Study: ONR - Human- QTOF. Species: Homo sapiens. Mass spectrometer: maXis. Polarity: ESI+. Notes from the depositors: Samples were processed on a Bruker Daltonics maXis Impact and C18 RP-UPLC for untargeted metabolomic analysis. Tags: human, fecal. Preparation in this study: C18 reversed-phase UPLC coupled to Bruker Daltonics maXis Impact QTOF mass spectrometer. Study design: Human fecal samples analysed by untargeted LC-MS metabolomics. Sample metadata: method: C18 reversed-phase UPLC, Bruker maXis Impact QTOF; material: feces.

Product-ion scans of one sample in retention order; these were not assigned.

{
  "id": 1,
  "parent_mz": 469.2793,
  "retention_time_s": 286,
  "peaks": {"73.030": 14, "80.055": 17, "87.045": 11, "89.061": 98, "102.069": 21, "110.073": 10, "124.082": 25, "131.071": 9, "133.088": 100, "144.079": 24, "146.096": 15, "156.080": 13, "166.089": 17, "177.114": 55, "180.104": 12, "215.131": 99, "216.135": 11, "259.157": 9, "343.166": 10, "344.176": 12, "345.150": 17, "349.189": 17, "393.216": 21, "437.239": 15, "467.193": 17, "467.254": 13}
}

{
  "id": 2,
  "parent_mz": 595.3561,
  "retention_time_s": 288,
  "peaks": {"166.089": 4, "343.170": 50, "344.177": 100, "345.184": 61, "346.188": 11, "468.255": 16, "469.262": 14, "470.271": 66, "471.274": 21, "472.277": 3, "592.328": 5, "593.340": 27, "595.356": 45}
}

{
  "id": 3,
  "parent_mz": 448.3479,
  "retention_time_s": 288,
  "peaks": {"128.072": 15, "161.134": 3, "273.225": 3, "430.337": 100, "431.341": 34, "432.344": 5}
}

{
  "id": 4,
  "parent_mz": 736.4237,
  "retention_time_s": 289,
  "peaks": {"81.034": 1, "89.061": 3, "102.069": 1, "105.070": 1, "124.082": 1, "131.086": 2, "133.088": 7, "144.079": 2, "149.098": 1, "151.077": 1, "157.101": 1, "159.119": 1, "166.092": 2, "177.092": 1, "177.115": 4, "180.104": 2, "193.123": 1, "221.136": 1, "250.111": 1, "291.172": 1, "303.174": 1, "307.134": 2, "343.172": 1, "591.324": 1, "733.410": 2, "733.919": 1, "734.418": 1, "736.424": 100}
}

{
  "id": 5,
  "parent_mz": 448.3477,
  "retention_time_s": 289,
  "peaks": {"128.072": 18, "161.135": 3, "273.225": 3, "430.337": 100, "431.340": 32, "432.343": 5}
}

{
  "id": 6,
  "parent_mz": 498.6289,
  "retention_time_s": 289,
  "peaks": {"73.030": 10, "80.055": 9, "87.045": 7, "89.061": 68, "102.069": 16, "124.081": 19, "133.087": 85, "134.091": 6, "144.078": 20, "146.095": 8, "166.091": 17, "177.114": 42, "178.116": 7, "180.104": 7, "197.121": 6, "215.130": 100, "216.135": 9, "221.140": 11, "259.157": 14, "287.146": 7, "303.182": 11, "305.156": 5, "349.188": 14, "393.214": 12, "437.242": 12, "481.268": 9, "496.944": 8}
}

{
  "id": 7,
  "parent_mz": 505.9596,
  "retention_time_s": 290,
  "peaks": {"87.045": 10, "89.061": 69, "102.068": 9, "124.082": 12, "133.087": 100, "144.079": 41, "152.061": 7, "166.091": 28, "174.073": 8, "177.114": 58, "180.104": 12, "188.106": 10, "221.141": 15, "307.147": 14, "391.197": 7, "481.269": 8, "503.271": 29, "503.605": 16, "503.941": 8, "504.273": 8}
}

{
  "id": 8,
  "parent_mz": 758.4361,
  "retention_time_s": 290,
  "peaks": {"81.036": 1, "89.061": 2, "91.056": 1, "105.071": 1, "107.050": 1, "119.087": 1, "123.081": 1, "125.061": 1, "129.071": 1, "131.085": 2, "133.087": 5, "144.078": 1, "149.097": 1, "151.077": 1, "155.073": 2, "157.105": 1, "166.092": 1, "167.109": 1, "175.114": 1, "177.113": 3, "188.106": 1, "193.125": 1, "219.139": 1, "221.139": 1, "755.423": 2, "755.927": 1, "756.424": 1, "758.436": 100}
}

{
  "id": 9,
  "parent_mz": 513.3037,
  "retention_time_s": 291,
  "peaks": {"73.029": 10, "87.045": 6, "89.061": 56, "102.069": 17, "124.081": 16, "133.087": 73, "134.090": 7, "144.079": 14, "146.095": 9, "166.091": 14, "177.114": 44, "180.104": 5, "215.131": 100, "216.134": 11, "221.140": 7, "259.157": 8, "301.157": 7, "303.182": 14, "349.188": 7, "392.300": 4, "393.215": 11, "437.242": 10, "481.272": 9, "511.218": 6, "511.277": 19, "511.616": 11}
}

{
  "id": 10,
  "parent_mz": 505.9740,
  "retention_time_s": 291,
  "peaks": {"73.029": 22, "80.056": 14, "87.045": 21, "89.061": 100, "102.069": 36, "103.039": 12, "111.077": 6, "115.077": 6, "124.082": 22, "131.071": 7, "133.087": 99, "134.091": 11, "144.078": 12, "146.095": 9, "155.100": 6, "166.089": 16, "168.107": 6, "171.093": 9, "177.115": 34, "180.105": 15, "221.140": 8, "301.160": 6, "307.148": 17, "308.149": 6, "343.173": 6, "503.287": 29, "504.266": 5, "504.299": 9}
}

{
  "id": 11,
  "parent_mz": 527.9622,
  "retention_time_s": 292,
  "peaks": {"80.055": 3, "89.061": 21, "102.069": 5, "124.080": 7, "133.087": 33, "134.092": 3, "144.078": 10, "146.096": 3, "166.090": 7, "177.113": 16, "180.103": 3, "221.141": 4, "349.187": 4, "393.215": 3, "437.242": 4, "481.268": 4, "525.295": 7, "525.958": 23, "526.290": 18, "527.962": 100}
}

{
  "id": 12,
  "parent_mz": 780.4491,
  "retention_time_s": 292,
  "peaks": {"81.034": 2, "89.060": 3, "105.071": 2, "107.050": 2, "124.083": 2, "125.062": 2, "131.086": 4, "133.068": 2, "133.087": 6, "144.078": 2, "145.102": 2, "149.098": 3, "151.077": 2, "155.072": 4, "157.101": 2, "166.092": 2, "167.109": 2, "175.114": 2, "177.097": 2, "177.113": 3, "180.103": 4, "183.116": 2, "195.106": 2, "201.127": 2, "219.139": 3, "221.136": 2, "777.427": 3, "780.449": 100}
}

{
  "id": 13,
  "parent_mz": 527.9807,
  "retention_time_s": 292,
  "peaks": {"73.029": 10, "80.056": 8, "87.045": 11, "89.061": 80, "102.069": 22, "103.040": 6, "124.081": 23, "133.087": 100, "134.092": 6, "144.078": 31, "146.095": 11, "166.091": 17, "168.107": 7, "177.114": 47, "180.103": 10, "215.130": 22, "221.141": 10, "305.159": 7, "349.187": 11, "393.215": 12, "437.243": 12, "481.270": 10, "525.291": 21, "525.957": 18, "526.293": 20}
}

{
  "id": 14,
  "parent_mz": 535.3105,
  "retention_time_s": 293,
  "peaks": {"89.061": 18, "102.069": 4, "124.081": 4, "133.087": 27, "144.078": 13, "166.091": 9, "177.114": 17, "180.104": 4, "188.105": 4, "221.141": 7, "363.168": 7, "475.256": 8, "532.622": 9, "532.957": 6, "533.263": 100}
}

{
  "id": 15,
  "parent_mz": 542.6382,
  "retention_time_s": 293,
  "peaks": {"73.029": 3, "80.056": 3, "89.061": 16, "102.068": 3, "124.081": 7, "125.096": 3, "133.087": 26, "144.079": 9, "146.095": 3, "166.090": 7, "177.113": 15, "180.104": 3, "188.105": 4, "197.120": 4, "215.130": 68, "216.133": 7, "221.140": 4, "259.156": 9, "303.183": 8, "347.210": 3, "349.186": 3, "393.213": 3, "437.239": 3, "481.264": 3, "525.291": 3, "540.632": 20, "540.965": 15, "542.637": 100}
}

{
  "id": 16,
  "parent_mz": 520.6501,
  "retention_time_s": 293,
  "peaks": {"73.029": 20, "80.055": 16, "84.082": 6, "87.045": 17, "89.061": 73, "102.068": 29, "103.040": 12, "124.081": 26, "126.092": 6, "130.089": 6, "131.071": 5, "133.087": 100, "134.089": 6, "144.079": 10, "155.101": 6, "166.089": 15, "168.105": 8, "177.114": 45, "178.119": 5, "180.103": 13, "221.143": 5, "301.159": 10, "303.176": 6, "343.172": 8, "517.305": 10, "517.944": 7, "518.285": 9, "518.608": 6}
}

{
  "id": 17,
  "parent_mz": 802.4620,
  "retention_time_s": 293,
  "peaks": {"81.035": 5, "89.061": 4, "95.050": 3, "97.066": 3, "105.071": 5, "107.050": 3, "117.072": 3, "123.080": 3, "125.061": 3, "131.087": 5, "133.088": 8, "141.092": 3, "143.072": 3, "147.118": 3, "149.097": 5, "157.100": 3, "159.117": 3, "169.089": 3, "175.113": 5, "177.114": 6, "180.105": 3, "193.123": 4, "221.121": 3, "799.343": 3, "799.457": 5, "799.845": 3, "800.456": 3, "802.461": 100}
}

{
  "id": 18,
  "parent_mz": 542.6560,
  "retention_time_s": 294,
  "peaks": {"73.028": 4, "80.055": 3, "89.060": 23, "102.068": 8, "124.081": 8, "125.097": 4, "133.087": 29, "144.078": 9, "146.095": 3, "166.090": 7, "177.113": 16, "180.106": 4, "197.119": 6, "215.130": 100, "216.133": 14, "221.140": 4, "259.156": 10, "303.183": 8, "437.240": 3, "481.264": 3}
}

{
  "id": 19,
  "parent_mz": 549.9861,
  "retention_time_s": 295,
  "peaks": {"73.030": 12, "80.055": 10, "87.046": 7, "89.061": 77, "102.068": 20, "124.081": 26, "133.087": 100, "134.090": 7, "144.078": 29, "146.095": 8, "155.101": 9, "166.091": 28, "177.114": 54, "188.106": 13, "221.140": 12, "547.297": 46, "547.363": 21, "547.631": 26, "547.966": 15, "548.297": 12, "548.367": 11}
}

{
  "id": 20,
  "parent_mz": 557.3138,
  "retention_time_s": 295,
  "peaks": {"73.028": 4, "80.056": 4, "87.045": 5, "89.061": 28, "102.068": 10, "124.081": 12, "133.087": 46, "134.090": 4, "144.078": 15, "146.096": 6, "155.071": 4, "166.091": 10, "168.107": 4, "177.114": 28, "188.106": 6, "215.131": 56, "216.133": 6, "221.141": 8, "259.157": 8, "303.184": 7, "347.210": 4, "349.185": 4, "437.239": 7, "481.268": 7, "525.297": 6, "555.307": 23, "555.641": 13, "557.312": 100}
}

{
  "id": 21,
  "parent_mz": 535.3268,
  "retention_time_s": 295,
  "peaks": {"73.030": 5, "80.055": 6, "87.045": 5, "89.060": 25, "102.068": 12, "120.083": 3, "124.079": 10, "133.087": 33, "144.078": 4, "146.094": 3, "166.089": 7, "173.134": 3, "177.113": 7, "180.103": 14, "301.158": 5, "305.161": 4, "343.173": 3, "363.168": 5, "475.260": 7, "476.260": 4, "532.286": 4, "532.626": 3, "533.263": 100}
}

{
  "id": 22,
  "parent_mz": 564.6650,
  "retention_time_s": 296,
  "peaks": {"73.029": 10, "80.056": 6, "87.046": 7, "89.061": 68, "102.068": 14, "124.081": 23, "133.087": 100, "134.092": 9, "144.079": 22, "155.099": 6, "166.091": 20, "177.114": 43, "180.104": 9, "188.105": 12, "221.141": 11, "301.156": 6, "561.343": 16, "561.976": 23, "562.310": 25, "562.640": 12, "562.976": 5}
}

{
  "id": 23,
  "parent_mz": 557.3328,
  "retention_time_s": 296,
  "peaks": {"80.056": 13, "87.045": 18, "89.061": 62, "102.069": 25, "103.041": 26, "124.080": 21, "131.072": 9, "133.087": 95, "144.078": 27, "146.096": 19, "166.090": 33, "168.106": 13, "177.114": 61, "180.103": 23, "206.083": 17, "215.130": 100, "217.134": 10, "221.142": 10, "223.113": 9, "259.158": 13, "291.139": 8, "301.157": 24, "303.181": 12, "327.136": 10, "437.239": 18, "481.266": 12, "555.295": 21, "555.642": 10}
}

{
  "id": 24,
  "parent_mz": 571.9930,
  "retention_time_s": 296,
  "peaks": {"73.030": 9, "87.046": 8, "89.060": 50, "102.069": 17, "103.041": 6, "124.081": 12, "133.088": 67, "144.078": 29, "146.095": 7, "155.071": 7, "166.092": 18, "177.114": 40, "180.102": 8, "190.122": 6, "215.130": 20, "221.142": 11, "269.125": 6, "301.159": 9, "349.184": 6, "393.211": 7, "437.242": 9, "481.269": 7, "519.280": 7, "525.296": 8, "569.319": 18, "569.982": 14, "570.318": 21, "571.989": 100}
}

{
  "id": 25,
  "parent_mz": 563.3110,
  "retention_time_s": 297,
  "peaks": {"73.029": 18, "80.055": 9, "87.045": 12, "89.060": 64, "102.068": 21, "103.040": 6, "111.074": 5, "117.092": 6, "124.081": 23, "131.070": 6, "133.087": 100, "144.078": 10, "146.095": 9, "155.099": 6, "166.090": 15, "177.114": 40, "180.104": 12, "188.104": 10, "206.082": 5, "221.142": 6, "301.163": 7, "525.287": 5, "543.322": 6, "560.319": 7, "561.341": 38, "563.309": 76}
}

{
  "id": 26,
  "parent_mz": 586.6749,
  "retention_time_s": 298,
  "peaks": {"87.046": 5, "89.060": 29, "102.068": 6, "124.082": 9, "125.097": 5, "133.087": 32, "144.079": 14, "146.095": 6, "166.091": 10, "177.114": 19, "180.103": 5, "188.106": 4, "197.119": 7, "215.130": 100, "216.134": 10, "221.141": 5, "259.157": 14, "301.159": 4, "303.182": 10, "339.135": 6, "343.168": 30, "344.174": 5, "371.162": 6, "437.241": 4, "464.220": 7, "466.236": 8, "584.657": 5, "584.992": 5}
}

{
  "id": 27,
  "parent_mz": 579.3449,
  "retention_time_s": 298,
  "peaks": {"73.029": 9, "80.055": 9, "87.043": 8, "89.061": 46, "102.067": 18, "103.041": 5, "124.081": 17, "131.071": 5, "133.088": 67, "134.092": 5, "144.078": 14, "145.103": 4, "146.096": 11, "155.100": 9, "166.090": 11, "177.114": 27, "178.119": 5, "180.105": 9, "221.141": 8, "301.160": 6, "343.166": 10, "481.269": 4, "519.289": 10, "576.316": 7, "576.648": 17, "576.985": 20, "577.291": 100, "579.345": 25}
}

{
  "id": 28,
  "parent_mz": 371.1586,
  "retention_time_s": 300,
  "peaks": {"119.088": 4, "124.076": 7, "126.091": 3, "133.101": 6, "166.087": 9, "173.133": 3, "180.103": 8, "248.128": 8, "339.132": 100, "340.137": 12, "344.175": 3, "355.264": 8, "369.190": 5, "371.163": 6}
}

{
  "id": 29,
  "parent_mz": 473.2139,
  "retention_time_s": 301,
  "peaks": {"95.048": 40, "133.085": 33, "157.100": 41, "159.079": 43, "164.070": 52, "169.100": 34, "171.079": 45, "171.114": 35, "173.095": 41, "185.094": 100, "187.110": 32, "197.094": 38, "199.110": 63, "201.090": 29, "211.110": 39, "213.124": 32, "223.110": 38, "227.104": 30, "235.112": 41, "237.126": 30, "245.116": 33, "249.126": 29, "253.119": 34, "281.115": 37, "349.178": 32, "351.173": 29, "411.197": 36, "471.218": 75}
}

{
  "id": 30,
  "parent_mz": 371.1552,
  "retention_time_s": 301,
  "peaks": {"81.068": 8, "83.048": 8, "97.063": 7, "105.069": 15, "121.098": 9, "124.075": 12, "143.084": 11, "145.098": 14, "159.116": 12, "164.070": 8, "166.086": 14, "173.129": 16, "180.100": 17, "185.132": 12, "201.162": 8, "211.149": 8, "213.162": 8, "245.150": 8, "247.165": 7, "253.161": 8, "311.185": 9, "337.112": 15, "339.129": 100, "340.135": 16, "344.169": 8, "355.259": 17, "369.181": 10, "369.220": 9}
}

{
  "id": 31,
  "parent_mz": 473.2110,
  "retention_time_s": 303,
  "peaks": {"89.059": 6, "95.048": 5, "121.062": 5, "124.074": 5, "135.114": 5, "136.076": 5, "159.078": 5, "164.069": 28, "165.073": 6, "166.085": 8, "171.079": 6, "180.100": 12, "182.079": 8, "185.093": 6, "199.110": 5, "235.108": 5, "273.156": 9, "291.154": 9, "301.151": 100, "302.154": 31, "303.162": 6, "337.140": 5, "343.160": 5, "351.174": 14, "411.195": 28, "412.197": 6, "459.250": 6, "471.214": 39}
}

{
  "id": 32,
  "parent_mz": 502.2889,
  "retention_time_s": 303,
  "peaks": {"382.342": 100, "383.346": 30, "384.350": 4, "502.289": 52}
}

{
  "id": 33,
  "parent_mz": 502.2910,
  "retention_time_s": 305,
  "peaks": {"89.059": 6, "133.085": 5, "345.141": 4, "382.344": 100, "383.347": 29, "384.350": 4, "502.291": 46}
}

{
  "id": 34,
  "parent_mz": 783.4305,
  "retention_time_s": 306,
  "peaks": {"79.054": 1, "81.033": 1, "91.054": 1, "95.048": 1, "105.069": 1, "117.071": 1, "125.059": 1, "131.084": 1, "133.099": 1, "149.094": 1, "151.073": 1, "155.069": 1, "157.099": 1, "167.105": 1, "175.110": 1, "177.091": 1, "180.102": 2, "181.101": 1, "183.113": 1, "193.121": 1, "215.128": 1, "221.121": 1, "291.161": 1, "301.154": 1, "593.331": 1, "781.406": 1, "781.447": 1, "783.430": 100}
}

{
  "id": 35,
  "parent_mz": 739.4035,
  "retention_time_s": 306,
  "peaks": {"81.033": 4, "95.050": 5, "105.069": 4, "117.070": 4, "119.083": 3, "123.080": 4, "125.059": 5, "129.068": 4, "131.085": 7, "133.065": 4, "133.100": 4, "145.100": 4, "149.096": 4, "165.090": 3, "166.087": 4, "177.089": 3, "180.102": 8, "193.121": 4, "195.103": 4, "303.169": 8, "343.164": 6, "344.173": 5, "591.316": 4, "593.329": 8, "737.337": 5, "737.374": 5, "737.409": 5, "739.404": 100}
}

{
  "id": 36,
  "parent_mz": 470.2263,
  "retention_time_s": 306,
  "peaks": {"164.069": 20, "165.074": 3, "166.085": 4, "182.079": 6, "273.158": 5, "301.153": 100, "302.156": 23, "343.162": 4, "351.176": 4, "411.196": 7}
}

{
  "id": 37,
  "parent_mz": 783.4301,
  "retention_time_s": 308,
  "peaks": {"81.033": 4, "83.049": 3, "91.053": 4, "93.069": 3, "97.064": 3, "107.048": 4, "123.080": 4, "125.059": 3, "129.068": 3, "131.084": 7, "133.101": 4, "141.089": 4, "149.094": 3, "155.068": 5, "157.101": 3, "161.094": 3, "175.112": 3, "177.088": 5, "180.102": 6, "183.109": 3, "205.121": 3, "273.151": 3, "291.164": 3, "301.154": 4, "303.167": 4, "593.329": 3, "781.429": 3, "783.430": 100}
}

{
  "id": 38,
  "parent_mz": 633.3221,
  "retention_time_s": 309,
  "peaks": {"89.060": 4, "132.041": 3, "133.085": 4, "146.058": 4, "148.071": 6, "166.084": 6, "180.102": 9, "181.102": 3, "202.083": 40, "203.085": 6, "204.061": 17, "205.067": 6, "206.077": 8, "289.153": 4, "301.152": 8, "325.151": 19, "326.151": 6, "327.164": 6, "329.145": 100, "330.148": 16, "331.161": 61, "332.164": 8, "344.161": 4, "466.234": 4, "630.306": 5, "630.340": 6, "631.282": 5, "631.330": 6}
}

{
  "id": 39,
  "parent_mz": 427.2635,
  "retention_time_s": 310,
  "peaks": {"89.059": 2, "95.085": 2, "107.083": 3, "117.091": 2, "121.077": 2, "121.101": 3, "147.115": 3, "166.085": 3, "180.101": 38, "181.104": 3, "202.082": 2, "215.127": 4, "230.077": 12, "231.084": 2, "301.151": 3, "302.098": 4, "303.168": 4, "305.138": 3, "305.174": 3, "307.149": 2, "343.163": 2, "344.169": 3, "365.154": 6, "365.190": 4, "367.176": 3, "414.334": 7, "425.212": 8, "427.263": 100}
}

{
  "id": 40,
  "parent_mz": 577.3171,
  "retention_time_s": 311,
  "peaks": {"73.029": 2, "80.053": 1, "87.045": 1, "89.058": 5, "102.067": 3, "124.078": 4, "131.080": 1, "133.085": 9, "144.076": 3, "146.093": 2, "166.086": 3, "177.111": 5, "180.102": 3, "188.102": 1, "207.063": 2, "232.127": 1, "301.151": 2, "343.163": 1, "393.208": 1, "435.223": 1, "454.194": 1, "481.263": 1, "525.288": 1, "559.315": 1, "574.312": 1, "574.358": 1, "575.313": 5, "577.316": 100}
}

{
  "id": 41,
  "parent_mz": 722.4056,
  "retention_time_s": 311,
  "peaks": {"81.034": 6, "105.068": 5, "129.069": 5, "131.086": 7, "180.101": 12, "273.158": 13, "275.173": 13, "289.157": 6, "291.167": 8, "301.153": 7, "303.167": 8, "307.127": 10, "308.124": 6, "343.163": 19, "344.169": 22, "428.255": 6, "468.250": 8, "469.255": 7, "472.242": 5, "473.247": 7, "481.316": 8, "579.316": 7, "591.315": 11, "593.328": 21, "594.334": 9, "719.364": 9, "720.393": 33, "722.407": 100}
}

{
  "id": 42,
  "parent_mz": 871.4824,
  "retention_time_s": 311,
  "peaks": {"81.032": 11, "83.048": 9, "107.049": 9, "123.080": 13, "125.058": 12, "131.085": 17, "133.064": 10, "135.079": 15, "143.070": 9, "147.115": 11, "149.095": 16, "151.075": 12, "155.069": 28, "157.097": 9, "159.079": 10, "167.104": 10, "169.097": 10, "175.110": 11, "177.090": 12, "193.120": 13, "219.137": 11, "245.150": 9, "263.163": 9, "265.141": 9, "291.169": 9, "593.328": 14, "869.479": 9, "871.482": 100}
}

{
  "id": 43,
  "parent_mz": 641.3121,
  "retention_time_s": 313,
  "peaks": {"124.076": 7, "166.086": 14, "180.101": 100, "181.098": 25, "206.082": 7, "208.096": 13, "280.118": 11, "289.152": 9, "293.147": 8, "301.153": 21, "303.168": 47, "304.171": 10, "308.111": 53, "309.114": 14, "329.147": 11, "393.163": 11, "398.204": 32, "399.208": 9, "400.220": 10, "413.168": 7, "429.164": 43, "430.167": 13, "431.176": 13, "456.208": 11, "480.208": 10, "498.223": 12, "516.231": 18, "639.340": 7}
}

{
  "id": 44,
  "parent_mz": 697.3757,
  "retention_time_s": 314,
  "peaks": {"208.097": 3, "252.122": 23, "253.124": 4, "262.106": 9, "263.112": 4, "264.121": 26, "265.123": 4, "278.102": 3, "280.116": 100, "281.119": 15, "282.131": 7, "301.153": 22, "302.157": 5, "303.166": 5, "343.162": 10, "344.169": 7, "385.173": 4, "387.190": 20, "388.194": 6, "407.215": 15, "408.218": 4, "426.173": 4, "427.183": 13, "428.188": 5, "429.197": 5, "552.266": 11, "553.270": 4, "554.283": 7}
}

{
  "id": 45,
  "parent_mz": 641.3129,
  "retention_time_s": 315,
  "peaks": {"89.059": 10, "124.076": 12, "133.085": 17, "166.086": 15, "177.110": 12, "180.100": 100, "181.100": 25, "196.095": 7, "199.131": 8, "229.141": 18, "280.115": 11, "289.152": 10, "301.153": 25, "303.169": 35, "304.171": 8, "308.111": 48, "309.115": 11, "329.148": 9, "393.165": 8, "398.205": 27, "429.163": 42, "430.168": 10, "431.178": 14, "482.224": 9, "498.219": 11, "516.231": 15, "639.354": 7, "641.314": 8}
}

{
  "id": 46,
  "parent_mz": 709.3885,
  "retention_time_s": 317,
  "peaks": {"180.102": 5, "253.140": 4, "276.121": 45, "277.126": 6, "292.116": 32, "293.120": 5, "294.132": 9, "295.134": 5, "301.153": 41, "302.156": 8, "303.168": 7, "343.163": 6, "344.170": 6, "383.157": 4, "399.188": 14, "400.191": 7, "417.200": 5, "439.183": 15, "440.186": 8, "441.202": 4, "564.265": 12, "565.273": 6, "566.283": 8, "567.284": 4, "582.282": 5, "593.327": 6, "707.376": 4, "709.393": 100}
}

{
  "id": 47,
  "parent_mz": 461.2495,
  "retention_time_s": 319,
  "peaks": {"95.049": 23, "121.100": 11, "131.086": 11, "133.099": 11, "149.095": 12, "159.080": 14, "166.084": 16, "171.116": 12, "180.102": 14, "185.093": 13, "199.109": 11, "211.112": 17, "237.125": 13, "251.141": 12, "263.142": 12, "279.137": 11, "301.153": 28, "302.159": 11, "305.150": 12, "319.166": 13, "347.166": 12, "361.214": 19, "365.170": 11, "379.226": 11, "387.235": 16, "389.208": 20, "407.219": 24, "459.254": 100}
}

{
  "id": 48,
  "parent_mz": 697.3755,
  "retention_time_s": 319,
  "peaks": {"208.095": 5, "252.121": 23, "254.140": 5, "262.106": 8, "264.121": 50, "265.123": 8, "280.116": 100, "281.120": 13, "282.132": 14, "301.153": 21, "303.168": 19, "343.164": 8, "344.170": 10, "347.195": 6, "379.221": 8, "387.189": 23, "388.195": 6, "389.204": 9, "407.216": 30, "408.221": 7, "427.184": 13, "428.187": 6, "429.198": 9, "552.266": 13, "554.283": 16, "555.289": 6, "593.329": 9, "695.377": 13}
}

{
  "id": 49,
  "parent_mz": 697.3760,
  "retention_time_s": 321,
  "peaks": {"208.094": 5, "252.122": 16, "262.105": 8, "263.111": 4, "264.121": 45, "265.125": 6, "280.116": 100, "281.120": 14, "282.131": 6, "301.153": 39, "302.156": 7, "303.168": 14, "343.163": 10, "344.169": 8, "379.218": 4, "387.189": 26, "388.189": 6, "389.205": 5, "407.217": 8, "408.221": 4, "427.184": 8, "429.197": 5, "468.246": 4, "552.265": 8, "554.282": 20, "555.289": 6, "593.327": 4, "695.404": 5}
}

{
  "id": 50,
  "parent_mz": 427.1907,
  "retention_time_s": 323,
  "peaks": {"93.069": 10, "95.086": 7, "105.068": 14, "109.065": 7, "119.083": 11, "124.075": 9, "139.035": 20, "147.115": 35, "148.119": 9, "165.127": 8, "166.083": 8, "167.103": 6, "189.127": 8, "223.167": 8, "225.074": 7, "245.149": 9, "247.127": 12, "301.153": 100, "302.156": 31, "303.166": 9, "305.171": 26, "307.151": 24, "308.150": 7, "365.190": 42, "367.171": 55, "412.313": 15, "425.210": 41, "427.190": 64}
}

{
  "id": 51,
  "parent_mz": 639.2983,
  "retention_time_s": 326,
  "peaks": {"166.087": 5, "180.099": 5, "209.126": 8, "220.095": 6, "222.111": 8, "223.108": 6, "288.145": 6, "289.153": 8, "301.153": 79, "302.157": 15, "303.133": 8, "303.167": 7, "328.140": 10, "329.148": 17, "353.148": 5, "371.158": 9, "401.168": 11, "413.168": 19, "429.163": 100, "430.167": 28, "431.178": 64, "432.183": 18, "433.188": 4, "498.224": 6, "516.231": 40, "517.231": 12, "637.339": 6, "639.299": 23}
}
